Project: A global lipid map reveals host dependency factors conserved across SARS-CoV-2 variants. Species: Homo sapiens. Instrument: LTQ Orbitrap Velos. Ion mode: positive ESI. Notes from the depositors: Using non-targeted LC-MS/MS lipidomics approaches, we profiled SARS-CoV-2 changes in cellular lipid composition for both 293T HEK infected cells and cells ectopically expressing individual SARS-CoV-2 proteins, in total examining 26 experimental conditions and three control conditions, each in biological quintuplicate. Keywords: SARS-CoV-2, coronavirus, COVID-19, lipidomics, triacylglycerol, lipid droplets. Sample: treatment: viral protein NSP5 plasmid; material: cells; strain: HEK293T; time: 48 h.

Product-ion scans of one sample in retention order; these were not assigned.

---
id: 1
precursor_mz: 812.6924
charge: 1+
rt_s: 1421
ions:
  184.0747: 100
  264.2692: 13
  207.9997: 11
  265.2730: 10
  146.9824: 8
  605.5547: 6
  753.5765: 5
  607.5697: 5

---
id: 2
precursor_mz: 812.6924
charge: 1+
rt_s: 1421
ions:
  794.7397: 100
  753.6289: 16
  632.7404: 14
  752.7151: 10
  671.7104: 10
  650.7177: 7
  769.5134: 5
  184.1603: 4

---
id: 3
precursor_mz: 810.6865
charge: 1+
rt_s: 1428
ions:
  146.9827: 100
  627.6039: 70
  751.5769: 54
  184.0744: 34
  164.0094: 30
  626.5906: 29
  605.5706: 24
  647.6014: 20
  669.5807: 19
  418.3409: 15
  262.2549: 13
  120.9669: 13
  419.3459: 11
  627.5298: 9
  417.3363: 8
  207.9999: 8
  750.5876: 8
  133.0874: 7
  95.0864: 6
  185.0786: 6
  291.2349: 5
  90.0733: 4
  109.1024: 4
  264.2712: 4

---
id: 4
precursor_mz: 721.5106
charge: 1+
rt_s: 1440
ions:
  184.0742: 100
  185.0782: 13
  247.9815: 5
  254.0921: 5
  571.0884: 5
  661.6179: 5
  229.8103: 5
  436.8153: 5
  383.2788: 5
  222.1159: 5
  217.9379: 5
  448.2997: 5
  264.7521: 5
  367.4167: 4
  311.7097: 4
  325.3507: 4

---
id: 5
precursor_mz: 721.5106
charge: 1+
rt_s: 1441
ions:
  183.9934: 100
  703.5151: 40
  597.4946: 30
  689.7186: 25
  702.7650: 23
  661.6547: 22
  623.5398: 20
  465.1797: 19
  663.4209: 16
  185.0458: 13
  661.0432: 12
  636.2906: 10
  437.2524: 10
  639.5052: 10
  406.6501: 9
  266.2462: 9
  435.3069: 9
  642.4733: 8
  704.6095: 8
  651.0309: 8
  607.1895: 7
  654.0608: 7
  673.6000: 7
  665.4561: 7
  364.9430: 6
  622.8116: 6
  407.2805: 6
  653.3284: 6
  515.3188: 6
  320.1415: 6
  603.8630: 6
  495.3391: 6
  685.7104: 6
  688.7399: 5
  454.1580: 5
  417.3165: 5

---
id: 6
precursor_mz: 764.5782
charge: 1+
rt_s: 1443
ions:
  640.6042: 100
  146.9827: 32

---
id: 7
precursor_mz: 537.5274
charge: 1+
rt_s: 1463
ions:
  281.2384: 100
  297.2714: 52
  225.1414: 49
  263.2821: 36
  141.1000: 32
  155.1541: 26
  239.1530: 25
  169.1272: 24
  127.1020: 23
  99.1288: 18
  257.2307: 14
  113.0911: 13
  137.1328: 11
  183.1414: 11
  123.1349: 8
  280.1612: 6
  299.2929: 5
  151.1876: 5
  193.2100: 4
  125.1258: 4
  519.6210: 4

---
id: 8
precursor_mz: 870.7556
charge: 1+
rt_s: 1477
ions:
  794.6789: 100
  812.6317: 37
  632.5806: 20
  794.0656: 13
  184.0077: 11
  811.9016: 10
  650.5414: 8

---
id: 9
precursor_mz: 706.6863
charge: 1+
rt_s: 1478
ions:
  675.7653: 100
  580.4805: 66
  184.0827: 51
  630.7773: 48
  688.7264: 46
  579.4583: 39
  648.6636: 32
  356.4044: 21
  581.3822: 18
  381.2714: 14
  407.3521: 8
  339.4183: 7
  659.8996: 7
  514.6543: 6
  650.9401: 6
  689.8723: 5
  414.6942: 5
  646.3037: 5
  439.3370: 5
  603.8177: 5
  343.3482: 4
  496.6055: 4

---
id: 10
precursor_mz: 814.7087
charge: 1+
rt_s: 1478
ions:
  184.0742: 100
  265.2741: 22
  264.2693: 22
  266.2794: 8
  185.0788: 7

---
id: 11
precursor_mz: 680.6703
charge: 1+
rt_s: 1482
ions:
  662.7349: 100
  663.6618: 61
  622.7565: 43
  370.4272: 18
  604.7199: 13
  583.6317: 13
  661.7665: 13
  338.3957: 12
  620.6448: 8
  622.1356: 7
  624.9891: 7
  593.9069: 7
  551.5532: 6
  656.3857: 6
  329.7570: 6
  443.4177: 6
  468.5609: 6
  401.1333: 5
  563.6432: 5
  237.1358: 5
  413.4645: 5
  337.3152: 5
  410.3780: 4
  596.5456: 4
  388.4356: 4

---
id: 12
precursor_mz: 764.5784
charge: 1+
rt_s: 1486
ions:
  102.1282: 100
  746.5401: 32
  184.0745: 30
  315.6581: 9
  185.0777: 8
  436.0727: 7
  596.9711: 6
  324.0114: 6
  186.0776: 6
  349.2003: 5
  619.5107: 5
  189.0080: 5
  213.1831: 5
  180.1539: 5
  97.0853: 5
  148.0814: 5

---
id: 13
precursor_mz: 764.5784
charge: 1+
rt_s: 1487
ions:
  746.5298: 100
  764.5832: 71
  745.5802: 61
  623.5875: 24
  640.6547: 23
  704.6888: 13
  425.4844: 10
  663.4258: 10
  666.5596: 9
  729.6074: 9
  705.5565: 8
  748.6339: 8
  477.5585: 8
  706.7410: 6
  426.4357: 6
  450.4760: 6
  747.3868: 6
  619.6039: 5
  736.8081: 4
  644.6929: 4

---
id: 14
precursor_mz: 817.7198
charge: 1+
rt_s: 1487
ions:
  183.9985: 100
  799.7096: 9
  676.7136: 6
  185.0480: 5

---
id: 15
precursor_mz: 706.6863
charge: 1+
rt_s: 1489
ions:
  184.0745: 100
  356.3483: 9
  173.1725: 4
  141.0433: 4
  436.3959: 4
  327.0844: 4
  408.8857: 4
  289.0547: 4
  297.3676: 4

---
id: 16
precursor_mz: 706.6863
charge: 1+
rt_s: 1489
ions:
  675.6591: 100
  580.4500: 78
  688.7880: 70
  184.1023: 35
  630.4990: 34
  579.5130: 32
  648.6494: 21
  646.6901: 17
  356.2924: 13
  489.5524: 10
  652.2891: 9
  633.5278: 9
  357.3709: 9
  689.7889: 8
  349.3375: 8
  480.5278: 7
  454.0582: 7
  283.3237: 6
  561.5081: 6
  565.6167: 6
  614.4716: 6
  363.6798: 5
  493.6539: 5
  396.2724: 5
  650.6021: 5
  548.4836: 5
  185.1552: 5
  642.6656: 5
  411.4021: 4
  634.6812: 4
  468.4297: 4
  312.2891: 4
  631.9507: 4

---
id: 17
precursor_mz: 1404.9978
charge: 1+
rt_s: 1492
ions:
  1329.0404: 100
  1254.8324: 85
  597.5665: 85
  880.6411: 83
  1347.0031: 77
  1122.7874: 56
  1317.5366: 55
  704.5068: 53
  1337.0436: 43
  1368.9346: 42
  1013.8779: 41
  1254.1555: 37
  1320.0443: 30
  1360.9563: 28
  1386.5250: 25
  839.7198: 23
  815.4463: 23
  1388.0588: 23
  1387.3986: 22
  831.7660: 21
  1205.1931: 21
  832.7516: 20
  1302.1902: 20
  1127.2844: 20
  835.6699: 17
  858.7217: 17
  1149.8314: 16
  1314.7697: 16
  857.3546: 13
  1403.3746: 13
  1374.9282: 11
  872.2860: 11
  912.3955: 11
  794.4243: 10
  969.8468: 10
  866.9464: 10

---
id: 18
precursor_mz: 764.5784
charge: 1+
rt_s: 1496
ions:
  102.1282: 100
  746.5442: 42
  184.0745: 27
  637.3197: 10
  423.4753: 9
  291.8744: 7
  212.2222: 7
  530.8949: 6
  276.3445: 6
  424.4157: 6
  218.1288: 6
  480.2478: 6
  271.3026: 6
  278.7891: 6

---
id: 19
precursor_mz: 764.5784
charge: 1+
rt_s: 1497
ions:
  746.6214: 100
  745.7110: 61
  623.5314: 32
  663.5078: 16
  640.6953: 13
  704.6626: 13
  747.5702: 11
  184.1368: 10
  748.5564: 10
  477.5627: 8
  666.7385: 8
  701.3998: 7
  394.3549: 7
  675.8181: 6
  479.3979: 6
  508.5555: 6
  721.4894: 5
  729.7740: 5
  691.9162: 5
  553.7220: 5
  705.7418: 5
  442.2742: 4
  347.3614: 4
  496.4966: 4
  607.3832: 4
  733.7534: 4

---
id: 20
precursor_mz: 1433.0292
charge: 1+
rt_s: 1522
ions:
  867.6610: 100
  872.4824: 96
  871.7319: 91
  1423.8424: 81
  858.0592: 76
  881.6997: 75
  602.5100: 70
  857.4149: 64
  547.4012: 60
  884.2603: 58
  1415.1664: 54
  886.5673: 52
  562.6173: 52
  844.3505: 51
  813.5804: 49
  942.6682: 46
  839.3801: 46
  860.8634: 44
  840.4420: 44
  578.6480: 43
  854.6093: 41
  1102.3104: 37
  853.4083: 36
  1112.5349: 35
  895.2998: 34
  1351.0028: 34
  1372.0590: 34
  1374.1396: 34
  1394.9272: 34
  859.3901: 32
  1374.9364: 31
  1359.0376: 31
  611.1448: 30
  868.5206: 29
  891.7908: 27
  885.6918: 27

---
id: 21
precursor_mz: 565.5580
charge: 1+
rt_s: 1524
ions:
  309.2946: 100
  253.1783: 44
  291.3053: 39
  169.1164: 28
  127.0752: 23
  183.1702: 21
  155.1248: 21
  239.2936: 20
  197.1943: 18
  141.1458: 18
  299.3455: 18
  523.4517: 15
  547.5389: 13
  123.0460: 9
  221.2050: 7
  282.3536: 6
  548.5450: 5
  179.2243: 5
  137.1353: 5
  285.2032: 4

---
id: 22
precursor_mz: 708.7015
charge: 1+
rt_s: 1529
ions:
  650.5550: 100
  632.6470: 85
  690.5428: 24
  700.1212: 18
  648.8106: 18
  675.6783: 15
  665.3010: 15
  672.8214: 12
  425.3309: 11
  677.9399: 11
  662.6241: 11
  680.2823: 9
  562.6046: 9
  275.0324: 8
  631.6760: 7
  655.7872: 7
  359.3253: 7
  184.9957: 6
  676.5807: 6
  395.0883: 6
  656.6432: 5
  436.3434: 5
  651.7312: 4
  691.8577: 4

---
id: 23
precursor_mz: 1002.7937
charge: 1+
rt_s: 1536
ions:
  983.7968: 100
  984.7497: 65
  605.5119: 63
  656.6307: 55
  738.4991: 47
  920.7854: 26
  399.2728: 24
  504.3812: 23
  657.6714: 20
  934.8012: 17
  658.7250: 17
  766.5380: 16
  960.1102: 14
  400.3522: 14
  912.7175: 14
  451.3450: 14
  606.6063: 12
  986.7151: 12
  452.2867: 11
  522.4390: 11
  819.7780: 11
  985.8284: 10
  911.7321: 8
  959.1479: 8
  720.5230: 8
  663.3948: 8
  870.5934: 7
  942.4800: 7
  401.3711: 7
  966.9079: 7
  862.7529: 6
  748.4940: 5
  926.8936: 5
  921.8674: 5
  739.3616: 5
  869.7078: 4

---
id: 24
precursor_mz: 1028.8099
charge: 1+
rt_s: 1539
ions:
  764.6035: 100
  504.4194: 48
  969.7721: 35
  968.8438: 34
  746.6578: 31
  845.9062: 30
  998.6774: 29
  683.7065: 17
  946.8583: 13
  844.6730: 12
  967.8662: 10
  522.2919: 10
  982.8176: 9
  970.6060: 9
  1011.0732: 8
  400.4684: 8
  1010.3655: 8
  767.4929: 7
  816.6218: 6
  911.0613: 6
  888.7053: 5
  960.6603: 5
  684.6088: 5
  869.9221: 4
  897.8370: 4
  577.6721: 4
  773.8632: 4

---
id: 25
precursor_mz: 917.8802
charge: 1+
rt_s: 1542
ions:
  367.3339: 100
  605.6018: 42
  917.8812: 31
  338.3074: 10
  268.3016: 5

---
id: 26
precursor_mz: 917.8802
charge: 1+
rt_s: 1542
ions:
  605.7540: 100
  606.3873: 42
  899.9474: 33
  618.6439: 7
  580.6474: 4
  899.3359: 4
  338.3960: 4

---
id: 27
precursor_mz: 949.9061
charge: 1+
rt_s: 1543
ions:
  399.3605: 100
  605.6020: 71
  338.3076: 17
  606.6052: 11
  400.3638: 8
  268.3016: 7

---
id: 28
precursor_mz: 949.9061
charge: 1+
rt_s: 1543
ions:
  399.6860: 100
  605.6216: 68
  606.2875: 46
  268.3077: 5

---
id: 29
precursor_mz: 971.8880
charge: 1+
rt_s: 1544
ions:
  940.2440: 100
  941.1041: 14

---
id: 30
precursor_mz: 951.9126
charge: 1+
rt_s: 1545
ions:
  400.3639: 100
  399.3605: 79
  607.6083: 71
  606.6051: 71
  401.3669: 36
  605.6022: 20
  339.3108: 15
  338.3076: 15
  951.9153: 8
  268.3016: 7
  269.3052: 6
  340.3137: 5

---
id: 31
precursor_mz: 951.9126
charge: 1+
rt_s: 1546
ions:
  606.6719: 100
  607.6321: 97
  400.4126: 68
  399.4268: 55
  605.6837: 33
  401.3922: 27

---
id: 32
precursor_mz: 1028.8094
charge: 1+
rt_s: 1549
ions:
  996.8342: 100
  995.8798: 67
  1010.8430: 48
  999.0222: 43
  764.7487: 39
  970.6594: 38
  968.7886: 32
  946.7579: 29
  914.0161: 20
  746.6494: 16
  997.9815: 14
  983.0103: 13
  1010.1118: 13
  744.6224: 11
  774.6832: 10
  854.7788: 10
  1012.5205: 10
  717.5953: 10
  943.7616: 10
  606.7992: 9
  353.1829: 9
  927.5139: 9
  502.4259: 9
  905.3953: 8
  478.5348: 8
  442.4207: 8
  940.0456: 8
  757.6367: 8
  504.4602: 8
  552.6374: 8
  468.1710: 7
  888.8853: 7
  792.7632: 7
  910.9541: 7
  661.8725: 7
  496.4944: 6

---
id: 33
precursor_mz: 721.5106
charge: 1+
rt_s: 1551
ions:
  397.2338: 100
  703.6460: 93
  702.6656: 70
  184.0211: 65
  492.3620: 30
  661.5804: 28
  465.3557: 27
  638.9440: 22
  689.8273: 21
  663.4614: 20
  623.6184: 20
  581.4616: 18
  464.3837: 17
  437.2857: 17
  660.8208: 16
  576.5710: 15
  636.6745: 15
  557.3239: 13
  639.6249: 13
  704.8983: 12
  358.4150: 11
  609.3484: 11
  645.6888: 10
  184.8742: 10
  601.5467: 10
  605.4540: 10
  674.4443: 10
  470.4531: 9
  633.6680: 8
  693.0239: 8
  386.1558: 8
  528.9198: 8
  575.4363: 8
  427.1105: 8
  351.2598: 7
  520.4575: 7

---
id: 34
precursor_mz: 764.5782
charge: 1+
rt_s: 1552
ions:
  746.6120: 100
  497.5323: 36
  745.6323: 32
  623.5927: 19
  747.4775: 12
  729.7289: 7
  748.4623: 7
  705.6156: 6
  721.6111: 6
  704.7209: 6
  493.4600: 5
  663.5215: 5
  579.6529: 5
  706.6291: 4
  719.6101: 4

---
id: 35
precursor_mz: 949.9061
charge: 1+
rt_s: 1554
ions:
  399.3603: 100
  605.6014: 73
  338.3072: 17
  146.9826: 8
  268.3014: 7
  766.6804: 6

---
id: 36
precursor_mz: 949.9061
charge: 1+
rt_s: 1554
ions:
  605.8638: 100
  890.7066: 16

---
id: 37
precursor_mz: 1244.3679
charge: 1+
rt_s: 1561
ions:
  1227.1257: 100
  1163.6306: 78
  1228.0742: 49
  923.1058: 48
  1186.7657: 42
  897.8151: 42
  896.8076: 41
  1226.0842: 41
  837.7712: 31
  1188.2278: 29
  881.2718: 27
  804.7238: 22
  854.7297: 19
  1177.0625: 19
  988.4780: 18
  938.7925: 17
  504.2538: 16
  1197.6350: 16
  821.7727: 16
  638.6857: 14
  923.8425: 13
  618.3102: 13
  1146.7103: 13
  906.4232: 12
  904.7046: 12
  1132.1979: 12
  1194.8281: 12
  885.0610: 12
  814.6663: 11
  1229.0994: 11
  1190.8878: 11
  660.4730: 11
  1105.8623: 10
  983.9542: 10
  667.5586: 9
  1210.9010: 9

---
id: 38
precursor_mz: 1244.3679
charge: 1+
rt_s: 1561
ions:
  1227.0414: 100
  922.8064: 92
  1226.0961: 79
  923.8212: 53
  896.1495: 26
  1161.3521: 23
  1225.4332: 22
  966.7466: 21
  837.7761: 21
  1185.9279: 18
  762.8892: 18
  879.5270: 18
  1111.9041: 17
  980.4344: 16
  903.6698: 15
  623.2853: 15
  896.8380: 15
  1100.7784: 14
  936.5303: 14
  1210.1377: 14
  924.8265: 13
  1198.1919: 13
  1123.8964: 13
  1159.9583: 12
  601.4805: 12
  1186.6858: 12
  939.7330: 12
  1158.6835: 11
  1175.9851: 11
  1182.1776: 11
  1098.4346: 10
  926.1125: 10
  1094.8698: 10
  1228.1470: 10
  1183.2139: 10
  1184.0941: 10

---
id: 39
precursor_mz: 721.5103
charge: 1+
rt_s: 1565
ions:
  184.0705: 100
  702.6957: 60
  595.2863: 51
  663.4950: 43
  703.6335: 38
  623.4958: 33
  365.2675: 31
  364.3784: 29
  491.4123: 28
  597.4887: 25
  366.4246: 23
  437.2579: 22
  519.4020: 22
  636.2943: 20
  397.4395: 18
  283.0811: 18
  661.4537: 18
  518.4724: 17
  704.7164: 15
  381.3009: 15
  647.0950: 15
  498.4756: 15
  493.3723: 15
  520.3170: 14
  581.3751: 13
  605.6241: 13
  675.4420: 12
  521.4904: 11
  571.2697: 11
  533.4946: 10
  649.7936: 10
  665.4637: 10
  673.7214: 10
  497.4875: 9
  494.7260: 9
  467.4432: 9

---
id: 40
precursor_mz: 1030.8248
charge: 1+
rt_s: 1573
ions:
  766.5327: 100
  948.7938: 92
  962.9646: 46
  970.8124: 36
  972.1053: 29
  504.2923: 26
  748.6960: 24
  1012.8663: 23
  1013.8718: 20
  1011.9438: 20
  988.8064: 19
  984.8647: 16
  962.2297: 15
  847.8677: 14
  914.8335: 13
  605.6278: 11
  941.9070: 10
  645.8328: 9
  945.4246: 9
  973.0731: 9
  998.7504: 8
  947.6449: 8
  986.6915: 8
  522.3934: 8
  956.9611: 8
  845.5893: 7
  952.8640: 7
  987.6827: 7
  912.9980: 7
  786.9477: 6
  957.9736: 6
  929.9372: 6
  878.7270: 6
  480.3378: 6
  565.5225: 5
  834.5024: 5
